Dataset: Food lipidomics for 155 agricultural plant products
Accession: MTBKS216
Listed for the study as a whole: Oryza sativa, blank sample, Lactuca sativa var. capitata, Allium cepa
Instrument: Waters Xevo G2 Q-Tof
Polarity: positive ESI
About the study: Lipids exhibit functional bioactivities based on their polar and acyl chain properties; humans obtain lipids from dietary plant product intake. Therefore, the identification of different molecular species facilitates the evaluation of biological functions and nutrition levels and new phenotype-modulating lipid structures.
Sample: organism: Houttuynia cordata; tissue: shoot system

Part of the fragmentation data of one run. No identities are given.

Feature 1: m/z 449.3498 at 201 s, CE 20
120.0812;22
120.0914;3
146.0674;7
147.0546;13
211.1257;5
223.0997;4
237.1091;5
237.1293;3
237.1433;8
238.1428;3
246.1726;6
261.1419;5
279.1729;7
295.2192;8
321.1895;4
321.2072;3
347.2512;6
365.2553;12
431.3193;7
431.3474;24
432.3384;3
449.3560;100

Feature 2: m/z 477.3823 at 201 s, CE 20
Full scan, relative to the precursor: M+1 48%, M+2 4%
146.0572;12
156.0848;4
161.0904;6
170.0886;4
174.0956;5
184.0944;5
184.1089;6
211.1218;23
213.1237;4
233.1058;3
234.1334;3
252.1119;6
253.1269;6
335.2135;4
375.2791;21
375.2998;14
376.2652;10
377.2991;8
393.2847;100
393.3006;55
394.2887;55
477.3882;68

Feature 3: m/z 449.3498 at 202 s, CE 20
120.0783;11
120.0891;8
121.0845;9
132.0797;10
146.0627;12
197.1046;9
210.1255;12
211.1284;8
233.1135;7
237.1067;7
237.1412;37
238.1335;9
294.2142;9
315.2401;32
321.2005;9
332.9960;20
359.2523;21
365.2556;26
431.3329;13
431.3504;15
432.3319;11
449.3540;100

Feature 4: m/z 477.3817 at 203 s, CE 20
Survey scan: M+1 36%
134.0801;8
146.0567;16
148.1505;6
170.0882;6
183.1733;7
184.1015;6
197.1058;6
210.1044;5
210.1177;7
211.1177;6
211.1294;6
238.0897;5
252.1175;14
265.1388;7
295.2258;5
375.2772;10
375.3033;9
376.2826;5
393.2898;100
394.2843;18
394.2996;18
477.3775;99

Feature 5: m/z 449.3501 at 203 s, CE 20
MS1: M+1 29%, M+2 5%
133.0764;4
146.0650;3
147.0657;4
177.1511;3
203.1118;3
210.1166;5
212.0614;32
215.1863;6
216.1821;4
236.1230;3
237.1363;4
257.1731;3
261.1496;5
271.2004;3
295.2205;3
298.1751;3
318.2118;5
365.2476;28
431.3277;12
431.3538;10
432.3373;7
449.3443;100

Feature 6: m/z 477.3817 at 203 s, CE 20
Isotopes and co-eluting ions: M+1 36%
144.1058;6
146.0620;14
169.0877;17
183.1026;8
190.0799;7
192.0728;6
208.1095;7
211.1331;12
230.1472;7
237.1037;11
253.1197;8
272.2407;8
276.1891;6
295.2136;9
361.2928;23
375.2750;20
375.2952;6
392.2873;10
393.2985;100
394.2887;18
398.7613;6
477.3861;45

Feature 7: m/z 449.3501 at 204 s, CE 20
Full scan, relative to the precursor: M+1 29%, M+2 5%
123.0501;12
127.0729;18
131.0589;20
149.0332;19
161.1137;15
182.0452;13
194.0927;19
209.1332;16
210.0953;13
224.8196;86
227.1484;38
237.0995;13
266.2124;17
279.1792;22
285.0202;13
295.2126;17
347.2491;21
361.3039;52
365.2623;14
431.3510;45
432.3455;14
449.3486;100

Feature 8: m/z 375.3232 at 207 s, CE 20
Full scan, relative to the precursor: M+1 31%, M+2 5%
109.0273;1
109.0670;1
109.0996;1
121.0660;1
122.0723;1
122.1102;4
123.0435;2
123.0843;1
125.0598;3
165.0804;1
207.1825;1
209.1332;1
221.1892;2
222.2005;1
235.1690;2
249.1821;2
249.1931;3
251.1820;1
263.2119;2
265.2129;2
337.3008;1
375.3221;100

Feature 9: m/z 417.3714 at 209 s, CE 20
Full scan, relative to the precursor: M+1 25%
107.0431;3
119.0859;2
123.0438;9
133.0990;2
136.0461;9
137.0524;2
137.0684;5
137.0888;2
139.0365;3
149.0200;34
218.0395;2
235.1372;5
235.2063;6
236.2077;2
239.1656;3
263.2056;3
288.3191;2
357.3207;2
375.3274;12
375.3698;2
403.3489;3
417.3674;100

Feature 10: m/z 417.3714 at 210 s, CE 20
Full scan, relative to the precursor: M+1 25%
107.0787;8
109.0260;18
119.0842;12
137.0623;11
148.9479;11
149.0152;43
149.0273;43
175.0791;8
215.1816;17
239.1587;9
267.1908;26
361.3169;8
375.3071;22
417.3769;100

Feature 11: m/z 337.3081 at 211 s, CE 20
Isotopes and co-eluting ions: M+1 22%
104.0611;36
121.0989;36
121.1040;100
137.1316;27
142.0619;86
149.0233;36
151.1047;39
155.1433;26
169.1557;27
197.1288;31
203.1768;32
209.1941;27
211.1665;44

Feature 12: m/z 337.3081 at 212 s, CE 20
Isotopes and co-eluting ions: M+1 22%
107.0913;50
109.0597;61
109.1008;41
111.0727;45
122.1054;50
123.1139;52
125.1017;48
128.1117;41
150.0188;86
155.1308;98
155.1383;97
166.1676;55
211.1830;55
337.3067;100

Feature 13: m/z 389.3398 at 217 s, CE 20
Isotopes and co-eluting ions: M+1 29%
109.0261;2
111.0481;1
119.0827;1
121.0604;3
123.0431;2
123.0814;1
132.0974;1
133.0991;1
135.1179;1
149.0165;2
149.0271;4
150.0227;1
226.1257;1
235.1658;1
235.1737;2
236.1724;1
249.1904;1
263.1975;1
277.2114;1
277.2231;1
293.2214;1
389.3404;100

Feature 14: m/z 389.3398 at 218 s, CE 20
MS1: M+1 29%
105.0706;1
107.0868;1
109.0237;1
109.0315;3
110.1054;1
119.0871;2
121.0548;1
122.0641;1
123.0522;3
125.0597;1
147.1128;1
149.0204;4
207.1745;3
235.1699;1
249.1844;2
261.1783;1
263.1622;1
263.2032;3
277.2137;1
307.3578;1
349.9978;1
389.3397;100

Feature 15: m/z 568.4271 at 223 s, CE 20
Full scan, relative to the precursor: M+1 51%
105.0659;100
107.0852;45
119.0842;59
121.1042;78
131.0882;36
133.0988;59
135.1166;27
143.0883;39
145.1015;66
157.1026;47
159.1031;28
159.1155;27
171.1184;54
173.1348;26
175.1459;42
177.1273;28
183.1175;26
185.1288;26
197.1319;41
209.1377;56
335.2396;31
568.4285;33

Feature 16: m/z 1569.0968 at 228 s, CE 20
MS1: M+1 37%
259.2059;4
261.2190;6
333.2384;7
335.2570;41
336.2605;11
337.2716;14
595.4741;18
596.4753;8
613.4811;100
614.4842;61
615.4897;12
792.5606;74
793.5655;63
794.5674;16

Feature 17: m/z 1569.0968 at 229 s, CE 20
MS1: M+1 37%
259.2097;4
261.2193;7
333.2388;8
333.2520;5
335.2576;42
336.2582;12
337.2715;10
338.2752;4
595.4365;4
595.4700;15
596.4761;9
613.4827;100
614.4855;66
615.4678;5
615.4915;10
792.5618;68
793.3367;4
793.5647;47
794.5757;13

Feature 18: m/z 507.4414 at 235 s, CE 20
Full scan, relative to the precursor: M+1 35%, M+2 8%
105.0643;19
110.1061;16
113.0592;36
127.1112;62
155.1436;86
165.1225;19
171.1329;13
171.1442;54
195.1616;18
196.1708;13
199.1716;32
269.0053;15
309.2646;33
309.2784;18
310.2842;17
334.2822;15
335.2908;14
337.3154;100
338.3159;13
381.3388;28
386.3934;18
389.3435;33

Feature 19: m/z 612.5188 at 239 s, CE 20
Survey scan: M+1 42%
199.1684;7
225.1843;7
361.3087;100
362.3128;32

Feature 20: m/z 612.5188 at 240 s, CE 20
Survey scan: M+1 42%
199.1678;7
225.1844;7
361.3089;100
362.3125;31
363.3200;4

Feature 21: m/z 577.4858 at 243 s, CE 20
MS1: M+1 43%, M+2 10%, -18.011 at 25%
235.1693;19
236.1726;3
263.1643;6
361.3089;100
362.3110;27
389.3040;50
390.3064;13

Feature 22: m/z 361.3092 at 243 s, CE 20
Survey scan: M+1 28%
105.0712;4
109.0323;4
109.0639;1
117.0735;2
120.0543;1
121.0609;1
123.0518;2
131.0813;2
133.0680;1
133.1019;1
150.1035;1
207.1711;2
207.1809;3
235.1675;7
249.1796;6
257.1914;2
257.2089;2
259.1988;2
261.1918;2
263.2101;3
347.2857;1
361.3086;100

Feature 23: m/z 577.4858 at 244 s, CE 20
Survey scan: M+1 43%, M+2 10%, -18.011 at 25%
235.1682;20
263.1632;6
361.3085;100
362.3129;26
363.3163;3
389.3039;51
390.3076;12

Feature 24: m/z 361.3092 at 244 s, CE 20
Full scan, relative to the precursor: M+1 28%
109.0226;2
110.0779;2
113.0569;2
132.0512;1
133.0595;5
136.0533;3
136.0940;1
137.0555;2
137.0651;1
137.0954;2
145.1065;2
149.0598;3
155.1464;2
160.1267;2
201.0365;2
207.1815;3
208.1717;2
232.2139;1
235.1616;2
249.1765;15
273.2269;2
361.3119;100

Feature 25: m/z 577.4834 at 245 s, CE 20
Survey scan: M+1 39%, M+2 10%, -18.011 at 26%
235.1687;20
263.1641;6
361.3094;100
362.3116;28
363.3159;4
389.3041;53
390.3082;14

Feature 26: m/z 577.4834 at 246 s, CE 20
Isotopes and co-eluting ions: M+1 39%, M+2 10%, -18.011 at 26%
207.1701;4
235.1680;16
236.1736;4
263.1624;5
361.3087;100
362.3139;27
363.3152;4
389.3039;49
390.3071;13

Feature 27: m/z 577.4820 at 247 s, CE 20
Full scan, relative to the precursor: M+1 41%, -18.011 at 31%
235.1699;20
263.1619;5
361.3090;100
362.3135;23
389.3054;46
390.3056;9
390.3235;4

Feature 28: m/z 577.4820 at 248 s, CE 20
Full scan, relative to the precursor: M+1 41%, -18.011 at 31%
207.1754;3
235.1688;19
236.1710;4
263.1612;4
361.3111;100
362.3151;34
363.3219;4
389.3041;49
390.3027;15

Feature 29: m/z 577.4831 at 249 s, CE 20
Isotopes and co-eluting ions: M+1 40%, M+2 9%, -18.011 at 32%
235.1693;20
263.1658;6
361.3084;100
362.3096;25
389.3022;50
390.3094;14
392.6674;3

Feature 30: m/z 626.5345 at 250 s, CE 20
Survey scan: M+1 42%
199.1666;5
225.1814;4
225.1921;5
361.3114;45
362.3097;14
375.3255;100
376.3295;26
377.3334;4

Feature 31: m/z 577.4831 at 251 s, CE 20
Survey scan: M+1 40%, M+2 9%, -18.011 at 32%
235.1670;17
235.1777;7
263.1638;8
361.3068;100
362.3106;25
389.3040;47
390.3105;9

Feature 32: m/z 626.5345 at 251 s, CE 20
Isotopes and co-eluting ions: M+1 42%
225.1842;7
361.3096;41
362.3088;14
375.3261;100
376.3141;9
376.3311;23

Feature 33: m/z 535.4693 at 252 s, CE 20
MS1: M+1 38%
137.1341;5
155.1437;24
156.1484;3
199.1706;26
207.1746;3
211.1689;6
237.1835;9
337.3096;100
338.3122;24
339.3172;3
363.3254;21
364.3293;7

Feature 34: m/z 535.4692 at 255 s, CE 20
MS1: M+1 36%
137.1339;4
155.1440;25
156.1460;4
199.1713;22
200.1758;3
207.1648;3
211.1728;5
237.1884;6
319.3006;4
337.3103;100
338.3132;26
339.3133;7
363.3267;17
364.3203;4

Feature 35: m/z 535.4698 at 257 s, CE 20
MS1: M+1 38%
105.0637;7
107.0857;5
119.0864;4
135.1201;8
137.1408;7
149.1325;3
155.1460;39
182.1223;4
199.1689;27
200.1801;6
207.1780;6
211.1677;5
237.1908;4
262.2465;4
337.2778;10
337.3129;100
338.3051;17
338.3233;8
339.3053;4
361.3065;9
363.3253;26
365.3342;6

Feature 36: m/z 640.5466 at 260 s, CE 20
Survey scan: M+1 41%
199.1705;6
225.1845;8
253.2198;4
361.3080;54
362.3123;14
375.3249;5
389.3393;100
390.3446;31
391.3480;6

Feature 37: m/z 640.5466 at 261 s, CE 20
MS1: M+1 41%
199.1689;4
225.1853;7
253.2155;4
361.3082;48
362.3125;12
375.3221;4
389.3398;100
390.3438;29
391.3488;5

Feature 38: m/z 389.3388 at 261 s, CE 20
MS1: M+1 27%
109.0307;3
119.0488;1
121.1095;1
123.0488;2
125.0587;2
126.0611;4
135.0703;2
135.0768;2
147.1214;2
174.1091;2
207.1567;4
208.1725;3
236.2058;1
246.1476;1
249.1848;2
263.1893;2
277.2141;3
291.2456;1
292.2345;2
375.3175;7
375.3426;5
389.3391;100

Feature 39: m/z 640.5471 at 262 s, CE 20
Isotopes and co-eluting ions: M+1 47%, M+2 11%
155.1431;6
199.1685;5
225.1853;8
361.3084;47
362.3134;12
375.3259;4
389.2838;4
389.3407;100
390.3445;31
391.3511;3

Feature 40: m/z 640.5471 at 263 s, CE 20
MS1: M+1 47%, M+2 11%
199.1709;11
225.1884;6
227.2036;5
361.3069;49
362.3086;10
362.3238;4
389.3405;100
390.3444;34
391.3513;3

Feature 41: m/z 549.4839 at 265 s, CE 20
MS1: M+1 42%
109.1002;5
110.1043;3
137.1306;3
151.1481;4
155.1433;18
169.1597;5
199.1651;8
199.1757;12
213.1851;8
214.1845;3
221.1845;4
223.2007;4
237.1864;9
337.3109;32
338.3146;6
351.3253;100
352.3300;31
353.3299;8
363.3247;8
377.3398;18
377.3542;5
378.3489;4

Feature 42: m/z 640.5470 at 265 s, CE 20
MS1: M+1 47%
155.1461;5
199.1696;8
225.1864;7
227.1989;4
253.2152;5
361.3112;38
362.3127;10
389.3396;100
390.3476;35
391.3507;8

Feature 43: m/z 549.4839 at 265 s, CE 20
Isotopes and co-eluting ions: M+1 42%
109.1044;7
121.1045;3
125.0922;4
135.1199;5
155.1444;20
169.1613;9
199.1658;10
199.1737;21
237.1882;4
251.1254;4
251.2000;4
323.2946;4
337.3069;35
338.3164;6
347.3291;4
351.3251;100
352.3299;25
363.3141;4
363.3351;3
377.3423;20
378.3481;5
379.3520;4

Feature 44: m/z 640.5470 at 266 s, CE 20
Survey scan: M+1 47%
141.0927;4
199.1711;9
225.1848;7
227.2023;7
253.2110;6
253.2301;4
361.3101;38
362.3124;15
389.3408;100
390.3417;39
391.3507;4
392.3314;5

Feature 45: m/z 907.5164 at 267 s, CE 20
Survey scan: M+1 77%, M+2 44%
541.2072;11
542.2106;5
569.2021;100
570.2037;54
571.2018;25
596.1855;4
597.1961;33
598.1956;17
599.2042;6
601.2083;3
601.2349;4
628.2155;20
629.2211;79
630.2236;44
631.2252;21
907.5178;27

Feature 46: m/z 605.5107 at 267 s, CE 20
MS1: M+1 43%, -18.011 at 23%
235.1691;18
236.1742;4
263.1645;7
263.1984;11
345.3337;4
361.3068;45
362.3113;14
389.3038;19
389.3389;100
390.3215;9
390.3405;27
391.3458;6
417.3358;54
418.3379;14

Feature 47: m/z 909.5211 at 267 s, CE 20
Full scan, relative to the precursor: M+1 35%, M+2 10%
541.2058;8
542.2056;9
543.2189;3
569.2009;90
570.2045;100
571.2007;56
572.2040;19
597.1953;27
598.1988;34
599.1971;17
600.2026;5
601.2261;7
602.2297;5
603.2338;4
628.2108;13
629.2196;72
630.2217;78
631.2235;45
632.2216;14
907.5112;10
909.5218;23

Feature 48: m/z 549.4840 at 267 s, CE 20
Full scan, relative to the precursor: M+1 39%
107.0879;5
109.1005;19
109.1072;6
113.0643;5
135.1105;5
155.1400;11
155.1483;8
156.1458;9
199.1626;11
213.1849;7
233.1493;10
233.1863;5
237.1853;9
333.3037;6
337.3116;58
337.3368;9
338.3181;6
351.3251;100
352.3351;30
353.3405;12
365.3392;9
377.3379;23

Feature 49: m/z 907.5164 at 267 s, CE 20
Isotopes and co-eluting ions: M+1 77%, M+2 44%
541.2068;11
542.2081;6
569.2005;100
570.2031;54
571.2034;24
572.2037;3
597.1943;36
598.1976;17
599.1963;8
601.2329;4
628.2162;19
629.2202;78
630.2224;45
631.2222;20
907.5163;32

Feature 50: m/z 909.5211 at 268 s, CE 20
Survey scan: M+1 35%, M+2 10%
541.2066;9
542.2061;10
543.2027;4
543.2255;3
569.2009;84
570.2034;100
571.2043;58
572.2058;16
573.2094;4
597.1948;26
598.1999;31
599.1968;18
600.2015;6
601.2274;7
602.2127;4
628.2181;12
629.2200;70
630.2218;79
631.2220;44
632.2237;15
907.5166;13
909.5179;26

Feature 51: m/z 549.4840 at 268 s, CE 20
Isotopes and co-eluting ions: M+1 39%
107.0864;32
119.0904;33
123.0772;19
133.1053;72
142.0700;16
155.1429;100
199.1711;71
205.1536;48
213.1823;20
213.1914;24
225.0533;16
227.1868;31
239.2031;17
291.2735;27
337.3101;55
351.3175;94
351.3351;55
352.3342;69
363.3099;25
364.3170;18
365.3224;29
379.2997;20

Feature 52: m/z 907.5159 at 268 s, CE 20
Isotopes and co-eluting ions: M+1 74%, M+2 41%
541.2062;11
542.2118;5
569.2007;100
570.2037;51
571.2017;25
597.1957;30
598.1968;17
599.1975;8
601.2256;5
602.2296;4
628.2150;19
629.2198;78
630.2234;43
631.2219;20
907.5166;30

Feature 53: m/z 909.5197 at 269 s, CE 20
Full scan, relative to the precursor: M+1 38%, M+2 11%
541.1982;8
541.2258;3
542.2123;7
543.2110;5
569.2014;92
570.2034;100
571.2031;57
572.2039;18
597.1937;31
598.1964;37
599.1967;20
600.1981;6
601.2267;7
602.2269;6
628.2156;12
629.2197;73
630.2236;79
631.2197;46
632.2271;13
907.5162;11
909.5204;23

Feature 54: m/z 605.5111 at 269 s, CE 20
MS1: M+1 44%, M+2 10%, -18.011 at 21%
235.1696;17
249.1806;4
263.1657;9
263.2013;10
264.2032;3
291.1975;4
361.3032;32
361.3196;28
362.3095;18
389.2975;23
389.3412;100
390.2974;8
390.3363;14
390.3555;11
391.3535;6
417.3270;56
418.3367;15

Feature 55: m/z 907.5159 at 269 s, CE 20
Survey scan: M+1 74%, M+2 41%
541.2075;11
542.2089;7
569.2018;100
570.2057;54
571.2043;24
597.1970;36
598.1948;18
599.1962;8
601.2245;4
628.2123;18
629.2216;84
630.2249;48
631.2244;20
907.5179;31

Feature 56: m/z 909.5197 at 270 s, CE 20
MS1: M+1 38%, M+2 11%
541.2025;11
542.2076;10
543.2133;3
569.2004;92
570.2047;100
571.1993;51
572.2059;17
597.1963;26
598.1973;34
599.1970;18
600.1957;7
601.2215;7
602.2263;5
628.2145;14
629.2225;65
630.2227;82
631.2206;47
632.2258;13
907.5161;11
909.5219;22

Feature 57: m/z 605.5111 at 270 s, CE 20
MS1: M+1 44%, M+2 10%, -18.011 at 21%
235.1716;13
263.1696;5
263.1998;6
263.2106;5
361.3103;38
361.3380;5
362.3152;8
363.3131;3
371.2850;4
375.3072;4
375.3363;3
389.3379;100
390.2914;4
390.3106;9
390.3466;14
391.7689;3
417.3362;45
418.3378;12
587.4909;3

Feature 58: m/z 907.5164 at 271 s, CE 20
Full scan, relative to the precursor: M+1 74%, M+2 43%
541.2054;9
542.2097;5
569.2013;100
570.2029;54
571.2037;25
597.1956;32
598.1980;17
599.1978;9
601.2284;5
602.2274;3
628.2141;16
629.2206;82
630.2241;42
631.2251;20
907.5182;25

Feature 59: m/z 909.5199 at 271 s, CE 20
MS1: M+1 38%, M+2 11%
541.2110;9
542.1992;6
542.2216;5
543.2109;5
569.2015;91
570.2020;100
571.1993;58
572.2076;17
597.1949;31
598.1974;36
599.1997;15
599.2275;4
600.2078;8
601.2208;5
602.2255;8
628.2189;16
629.2198;72
630.2240;89
631.2272;44
632.2266;12
907.5172;12
909.5228;29

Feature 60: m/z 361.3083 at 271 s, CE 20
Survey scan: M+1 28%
105.0755;2
107.0548;3
109.0293;6
111.0476;1
119.0918;1
123.0458;7
123.1166;1
124.0503;1
131.0836;2
149.0510;1
157.1024;1
207.1721;2
207.1859;3
217.9520;1
235.1697;4
236.1768;1
249.1750;3
249.1861;3
250.1981;3
251.2044;2
325.1331;1
361.3083;100

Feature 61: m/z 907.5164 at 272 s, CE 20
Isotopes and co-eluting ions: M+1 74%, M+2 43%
541.2082;8
542.2067;5
569.2009;100
570.2032;50
571.2047;24
597.1973;33
598.2017;19
599.1992;7
601.2117;3
602.2206;4
628.2154;23
629.2211;81
630.2211;43
631.2210;19
907.5156;36

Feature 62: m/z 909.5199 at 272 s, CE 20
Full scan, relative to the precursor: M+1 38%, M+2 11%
512.1932;4
541.2037;12
542.2131;10
569.1991;82
570.1092;4
570.2059;100
571.1986;48
572.2059;17
597.1962;27
598.1995;30
599.1973;12
600.2087;6
601.2050;3
602.2354;5
628.1979;7
628.2209;9
629.2218;67
630.2216;73
631.2261;45
632.2287;17
907.5153;7
909.5157;16

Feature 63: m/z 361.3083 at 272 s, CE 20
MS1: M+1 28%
107.0881;1
109.0211;3
109.0326;1
111.0430;5
123.0437;3
125.0625;4
130.0749;1
134.0760;1
136.0544;2
138.0553;1
147.0731;1
161.1408;2
207.1714;2
207.1851;4
208.1871;2
209.1805;1
235.1712;2
235.2138;2
237.1860;6
249.1829;3
250.1894;3
361.3082;100
